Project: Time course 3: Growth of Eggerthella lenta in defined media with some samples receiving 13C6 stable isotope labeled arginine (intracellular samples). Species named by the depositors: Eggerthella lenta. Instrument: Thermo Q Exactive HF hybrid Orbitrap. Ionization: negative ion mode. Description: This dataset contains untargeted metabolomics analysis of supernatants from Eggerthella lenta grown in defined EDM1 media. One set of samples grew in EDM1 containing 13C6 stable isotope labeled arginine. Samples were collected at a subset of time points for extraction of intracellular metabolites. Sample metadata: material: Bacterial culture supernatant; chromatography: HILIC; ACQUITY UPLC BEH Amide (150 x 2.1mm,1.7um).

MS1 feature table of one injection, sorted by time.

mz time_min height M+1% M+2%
101.9415 1.03 1.8e5 - -
97.9315 1.03 1.6e5 - -
257.8568 1.03 1.3e5 - -
140.9862 1.03 1.2e5 - -
145.9307 1.03 1.1e5 - -
137.9398 1.03 1.1e5 - -
153.8686 1.03 1.1e5 - -
103.9203 1.03 1.1e5 - -
232.8591 1.03 9.4e4 - -
259.8778 1.03 9.3e4 - -
175.9292 1.03 8.1e4 - -
155.8657 1.03 7.4e4 - -
269.9068 1.03 7.1e4 - -
115.9421 1.03 7.0e4 - -
172.9580 1.03 7.0e4 - -
116.9344 1.03 6.9e4 - -
156.9343 1.03 6.4e4 - -
226.8245 1.03 5.5e4 - -
99.9079 1.03 5.2e4 - -
234.8561 1.03 5.1e4 - -
355.8500 1.03 4.5e4 - -
323.8729 1.03 4.1e4 - -
261.8510 1.03 4.0e4 - -
184.9150 1.03 2.6e4 - -
157.8629 1.03 2.5e4 - -
218.9638 1.03 2.2e4 - -
161.9032 1.03 2.1e4 - -
242.8877 1.04 1.8e5 - -
252.9165 1.04 1.8e5 - -
290.8541 1.04 1.8e5 - -
174.9263 1.04 1.8e5 - -
118.0510 1.04 1.6e5 - -
119.9076 1.04 1.6e5 - -
348.8597 1.04 1.4e5 - -
165.8945 1.04 1.4e5 - -
240.9111 1.04 1.3e5 - -
189.9214 1.04 1.2e5 - -
125.8731 1.04 1.0e5 - -
191.9285 1.04 8.9e4 - -
202.9291 1.04 8.7e4 - -
87.9254 1.04 8.7e4 - -
321.8725 1.04 8.2e4 - -
171.9318 1.04 7.6e4 - -
147.9392 1.04 7.3e4 - -
207.9311 1.04 7.3e4 - -
121.9046 1.04 5.7e4 - -
116.9502 1.04 4.6e4 - -
360.8813 1.04 4.4e4 - -
223.9012 1.04 4.2e4 - -
185.9474 1.04 4.0e4 - -
144.9534 1.04 4.0e4 - -
100.9511 1.04 4.0e4 - -
320.8646 1.04 3.9e4 - -
246.8641 1.04 3.8e4 - -
164.8977 1.04 3.7e4 - -
493.8200 1.04 1.9e4 - -
112.0517 1.04 1.4e4 - -
229.9374 1.05 2.1e5 - -
118.9242 1.05 1.3e5 - -
230.9669 1.05 1.3e5 - -
349.8678 1.05 1.2e5 - -
138.0197 1.05 1.1e5 - -
390.8709 1.05 9.9e4 - -
188.9415 1.05 8.8e4 - -
459.2032 1.05 6.2e4 - -
186.9340 1.05 4.6e4 - -
147.9270 1.05 4.6e4 - -
157.9313 1.05 4.6e4 - -
175.9246 1.05 4.0e4 - -
271.9218 1.05 3.6e4 - -
246.9276 1.05 3.1e4 - -
158.9392 1.05 2.1e4 - -
249.9219 1.06 5.2e4 - -
117.0557 1.07 5.2e4 - -
204.9321 1.07 4.8e4 - -
128.0717 1.07 3.6e4 - -
141.0016 1.07 3.0e4 - -
110.0248 1.07 2.8e4 - -
177.9032 1.07 2.7e4 - -
298.9430 1.07 2.2e4 - -
335.8916 1.07 2.2e4 - -
233.1548 1.07 2.0e4 - -
293.1761 1.09 7.3e4 - -
134.0473 1.09 6.3e4 - -
141.0306 1.09 3.5e4 - -
258.0807 1.09 3.5e4 - -
160.9356 1.09 2.0e4 - -
101.0608 1.10 3.5e4 - -
326.0369 1.10 2.6e4 - -
135.0452 1.10 1.8e4 - -
265.1481 1.11 2.0e5 - -
155.8743 1.11 1.9e5 - -
89.0245 1.11 1.7e5 - -
159.8868 1.11 8.7e4 - -
309.1736 1.11 5.8e4 - -
161.8847 1.11 5.4e4 - -
150.9345 1.11 5.3e4 - -
108.9357 1.11 4.5e4 - -
98.9069 1.11 3.2e4 - -
110.9339 1.11 2.7e4 - -
